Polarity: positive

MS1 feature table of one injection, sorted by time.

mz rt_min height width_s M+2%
336.309 6.28 1.2e4 3 -
449.197 6.28 1.1e4 3 -
555.292 6.28 6.3e3 8 -
255.631 6.28 6.1e3 2 -
375.203 6.28 3.6e3 4 -
279.229 6.28 3.0e3 3 -
568.336 6.28 1.3e4 3 -
454.510 6.28 1.0e4 3 -
714.442 6.28 8.0e3 4 -
490.223 6.28 5.1e3 4 -
380.335 6.28 4.5e3 3 -
691.462 6.28 3.7e3 4 -
729.416 6.28 3.4e3 4 -
258.130 6.28 3.2e3 3 -
306.129 6.28 3.0e3 7 -
433.230 6.28 2.9e3 3 -
165.105 6.28 2.5e3 2 -
390.337 6.29 6.9e3 3 -
105.109 6.29 5.7e3 7 -
282.277 6.29 3.1e3 3 -
647.435 6.29 7.6e3 4 -
513.262 6.29 6.5e3 3 -
505.276 6.29 4.5e3 3 -
540.317 6.29 4.3e3 2 -
537.287 6.29 3.3e3 3 -
666.256 6.29 2.4e3 5 -
987.565 6.30 8.2e3 3 -
486.299 6.30 5.1e3 3 -
685.392 6.30 5.1e3 4 -
664.727 6.30 4.1e3 3 -
296.624 6.30 3.6e3 2 -
648.271 6.30 3.6e3 5 -
988.567 6.30 3.5e3 2 -
553.792 6.30 3.2e3 3 -
752.943 6.30 2.5e3 3 -
343.195 6.30 2.5e3 4 -
472.213 6.30 2.5e3 4 -
681.230 6.31 3.5e3 4 -
319.128 6.31 3.4e3 5 -
553.798 6.31 3.2e3 3 -
140.543 6.31 3.1e3 4 -
317.611 6.31 2.4e3 5 -
356.529 6.31 1.9e4 3 -
267.943 6.31 1.7e4 3 -
805.466 6.31 1.2e4 3 -
259.658 6.31 1.1e4 4 -
177.957 6.31 1.1e4 5 -
500.854 6.31 9.8e3 2 -
258.643 6.31 9.0e3 4 -
525.299 6.31 9.0e3 3 -
997.676 6.31 8.7e3 3 -
374.189 6.31 8.2e3 4 -
342.336 6.31 6.3e3 4 -
482.737 6.31 6.1e3 4 -
664.245 6.31 5.9e3 5 -
302.633 6.31 4.7e3 3 -
564.768 6.31 4.6e3 4 -
485.775 6.31 4.0e3 3 -
326.111 6.31 3.8e3 4 -
291.616 6.31 3.8e3 4 -
290.177 6.31 3.4e3 4 -
148.532 6.31 3.4e3 4 -
296.055 6.31 3.2e3 4 -
314.030 6.31 3.0e3 4 -
926.515 6.31 2.9e3 3 -
783.958 6.31 2.9e3 2 -
772.465 6.31 2.8e3 2 -
218.983 6.31 2.7e3 2 -
567.262 6.31 2.5e3 4 -
498.109 6.32 2.0e4 1 -
557.797 6.32 1.6e4 4 -
289.177 6.32 1.5e4 4 -
515.545 6.32 1.4e4 3 -
754.987 6.32 1.3e4 3 -
318.620 6.32 1.0e4 4 -
586.303 6.32 9.5e3 5 -
500.689 6.32 9.4e3 2 -
502.008 6.32 9.1e3 3 -
534.789 6.32 9.0e3 3 17
297.147 6.32 8.0e3 4 -
788.981 6.32 7.5e3 3 -
277.665 6.32 7.2e3 5 -
522.794 6.32 7.1e3 3 -
517.312 6.32 6.5e3 3 -
665.257 6.32 6.5e3 5 -
351.201 6.32 6.0e3 3 -
543.274 6.32 5.5e3 3 -
566.298 6.32 5.4e3 3 -
796.967 6.32 4.7e3 3 -
336.219 6.32 4.2e3 3 -
521.637 6.32 3.4e3 3 -
304.610 6.32 3.4e3 5 -
159.947 6.32 3.4e3 4 -
648.451 6.32 3.3e3 3 -
298.143 6.32 3.3e3 4 -
552.261 6.32 3.1e3 4 -
499.526 6.32 2.8e3 2 -
533.785 6.32 2.4e3 3 -
519.816 6.32 2.4e3 3 -
797.476 6.32 1.3e4 3 -
